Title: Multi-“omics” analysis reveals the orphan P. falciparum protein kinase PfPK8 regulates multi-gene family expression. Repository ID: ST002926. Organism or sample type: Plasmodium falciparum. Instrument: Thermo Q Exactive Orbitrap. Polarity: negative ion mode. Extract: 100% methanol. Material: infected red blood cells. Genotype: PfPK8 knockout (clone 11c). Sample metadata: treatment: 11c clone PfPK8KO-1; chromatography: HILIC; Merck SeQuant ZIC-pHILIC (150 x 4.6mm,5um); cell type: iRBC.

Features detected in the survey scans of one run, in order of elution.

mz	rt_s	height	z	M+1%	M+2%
183.066	465	1.4e5	-	-	-
554.348	465	1.4e5	-	-	-
312.229	465	1.3e5	-	-	-
299.223	465	1.2e5	-	-	-
213.150	465	9.7e4	-	-	-
313.238	465	9.7e4	-	-	-
574.293	465	8.7e4	-	-	-
313.119	466	5.6e5	-	-	-
407.281	466	5.2e5	1	38	-
171.066	466	5.1e5	-	-	-
215.093	466	5.1e5	-	-	-
522.285	466	5.0e5	1	24	-
185.082	466	4.8e5	-	-	-
540.331	466	4.7e5	1	33	-
159.103	466	4.6e5	-	-	-
413.241	466	4.6e5	-	-	-
201.077	466	4.6e5	-	-	-
228.125	466	4.5e5	-	-	-
584.357	466	4.2e5	1	45	-
187.061	466	4.1e5	-	-	-
142.100	466	3.8e5	-	-	-
476.277	466	3.8e5	-	-	-
526.317	466	3.6e5	-	-	-
199.061	466	3.4e5	-	-	-
468.246	466	3.3e5	-	-	-
285.208	466	3.3e5	-	-	-
180.016	466	3.3e5	-	-	-
169.051	466	3.1e5	-	-	-
152.072	466	3.1e5	-	-	-
173.046	466	3.1e5	-	-	-
227.093	466	3.1e5	-	-	-
143.083	466	3.1e5	-	-	-
272.161	466	3.1e5	-	-	-
213.077	466	3.0e5	-	-	-
257.176	466	2.9e5	-	-	-
500.278	466	2.8e5	-	-	-
448.307	466	2.7e5	-	-	-
355.224	466	2.7e5	-	-	-
812.969	466	2.7e5	2	69	-
709.488	466	2.6e5	-	-	-
131.071	466	2.6e5	-	-	-
394.209	466	2.5e5	-	-	-
149.108	466	2.5e5	-	-	-
113.061	466	2.4e5	-	-	-
542.346	466	2.4e5	-	-	-
482.330	466	2.4e5	-	-	-
464.313	466	2.4e5	-	-	-
568.363	466	2.3e5	-	-	-
173.118	466	2.2e5	-	-	-
229.108	466	2.2e5	-	-	-
125.061	466	2.2e5	-	-	-
431.251	466	2.2e5	-	-	-
903.666	466	2.1e5	1	69	-
313.213	466	2.1e5	-	-	-
213.114	466	2.1e5	-	-	-
619.289	466	2.1e5	-	-	-
271.191	466	2.0e5	-	-	-
135.092	466	1.9e5	-	-	-
141.056	466	1.9e5	-	-	-
178.051	466	1.9e5	-	-	-
451.831	466	1.9e5	-	-	-
203.093	466	1.8e5	-	-	-
281.152	466	1.8e5	-	-	-
341.209	466	1.8e5	-	-	-
261.646	466	1.8e5	-	-	-
436.283	466	1.8e5	-	-	-
201.114	466	1.7e5	-	-	-
158.082	466	1.7e5	-	-	-
471.319	466	1.6e5	-	-	-
449.311	466	1.6e5	-	-	-
185.130	466	1.6e5	-	-	-
245.151	466	1.4e5	-	-	-
342.140	466	1.4e5	-	-	-
257.103	466	1.4e5	-	-	-
211.098	466	1.4e5	-	-	-
151.040	466	8.7e4	-	-	-
185.046	466	8.7e4	-	-	-
438.298	466	8.3e4	-	-	-
211.061	466	7.6e4	-	-	-
153.067	466	7.5e4	-	-	-
466.295	466	6.5e4	-	-	-
520.268	466	5.6e4	-	-	-
273.098	466	5.5e4	-	-	-
161.046	466	5.5e4	-	-	-
596.402	467	5.6e5	1	46	-
271.167	467	5.5e5	-	-	-
483.319	467	5.5e5	1	30	-
85.029	467	5.4e5	-	-	-
133.992	467	5.3e5	-	-	-
125.036	467	5.2e5	-	-	-
440.251	467	4.9e5	-	-	-
296.082	467	4.6e5	-	-	-
155.035	467	4.2e5	-	-	-
221.093	467	3.9e5	-	-	-
1031.555	467	3.8e5	1	72	-
243.160	467	3.8e5	-	-	-
170.082	467	3.7e5	-	-	-
965.666	467	3.4e5	1	46	-
586.329	467	3.2e5	-	-	-
723.504	467	3.2e5	1	55	-
126.056	467	3.1e5	-	-	-
224.166	467	3.0e5	-	-	-
251.104	467	2.9e5	-	-	-
270.182	467	2.9e5	-	-	-
231.135	467	2.9e5	-	-	-
186.114	467	2.9e5	-	-	-
369.188	467	2.8e5	-	-	-
133.087	467	2.7e5	-	-	-
411.274	467	2.7e5	2	83	-
366.215	467	2.7e5	-	-	-
417.200	467	2.7e5	-	-	-
89.024	467	2.6e5	-	-	-
99.045	467	2.6e5	-	-	-
468.307	467	2.5e5	-	-	-
693.492	467	2.5e5	-	-	-
229.144	467	2.4e5	-	-	-
465.310	467	2.4e5	-	-	-
595.419	467	2.3e5	-	-	-
115.040	467	2.3e5	-	-	-
408.225	467	2.2e5	-	-	-
243.087	467	2.2e5	-	-	-
97.066	467	2.1e5	-	-	-
470.255	467	1.9e5	-	-	-
99.056	467	1.9e5	-	-	-
469.247	467	1.9e5	-	-	-
113.024	467	1.9e5	-	-	-
145.087	467	1.9e5	-	-	-
666.917	467	1.7e5	-	-	-
585.291	467	1.6e5	-	-	-
255.135	467	1.6e5	-	-	-
212.002	467	1.6e5	-	-	-
231.088	467	1.6e5	-	-	-
428.183	467	1.5e5	-	-	-
141.092	467	1.5e5	-	-	-
230.139	467	1.4e5	-	-	-
1206.768	467	1.4e5	-	-	-
174.023	467	1.3e5	-	-	-
470.224	467	1.0e5	-	-	-
340.224	467	9.6e4	-	-	-
565.320	467	8.2e4	-	-	-
316.130	467	7.9e4	-	-	-
383.230	467	7.7e4	-	-	-
103.040	467	7.2e4	-	-	-
255.088	467	7.1e4	-	-	-
315.182	467	6.7e4	-	-	-
501.665	468	3.7e5	2	51	-
455.322	468	3.1e5	-	-	-
514.674	468	2.6e5	2	58	-
451.397	468	2.4e5	-	-	-
515.679	468	2.0e5	-	-	-
471.262	468	1.9e5	2	76	-
147.066	468	1.6e5	-	-	-
208.061	468	1.5e5	-	-	-
191.083	468	1.4e5	-	-	-
137.036	468	1.3e5	-	-	-
381.124	468	1.2e5	-	-	-
660.279	468	1.2e5	-	-	-
380.257	468	1.2e5	-	-	-
513.665	468	1.1e5	-	-	-
213.012	468	1.1e5	-	-	-
241.083	468	8.6e4	-	-	-
300.291	468	7.1e4	-	-	-
344.036	469	3.8e5	2	31	-
1004.336	469	1.1e5	-	-	-
288.157	469	8.7e4	-	-	-
295.141	469	8.3e4	-	-	-
261.136	469	7.2e4	-	-	-
563.313	470	1.3e5	-	-	-
716.474	470	8.4e4	-	-	-
438.235	470	8.4e4	-	-	-
88.012	471	5.6e4	-	-	-
823.580	472	5.4e4	-	-	-
112.974	473	9.8e4	-	-	-
688.494	473	5.6e4	-	-	-
277.144	473	5.4e4	-	-	-
426.286	474	2.8e5	1	25	-
790.551	474	1.0e5	-	-	-
731.543	474	7.6e4	-	-	-
738.508	474	6.3e4	-	-	-
297.066	475	3.1e5	1	13	-
135.031	475	1.1e5	-	-	-
760.515	475	7.7e4	-	-	-
850.615	475	6.3e4	-	-	-
112.994	477	2.1e5	-	-	-
112.975	477	1.0e5	-	-	-
846.585	477	9.1e4	-	-	-
862.554	477	7.6e4	-	-	-
255.261	477	5.5e4	-	-	-
712.492	477	5.9e4	-	-	-
699.493	478	6.0e4	-	-	-
795.560	478	5.5e4	-	-	-
112.978	480	1.8e5	-	-	-
714.508	480	1.1e5	-	-	-
865.572	481	8.5e4	1	32	-
787.533	481	7.9e4	-	-	-
312.266	482	6.5e4	-	-	-
195.033	482	5.6e4	-	-	-
112.994	484	1.4e5	-	-	-
701.513	484	6.6e4	-	-	-
132.013	486	2.6e5	-	-	-
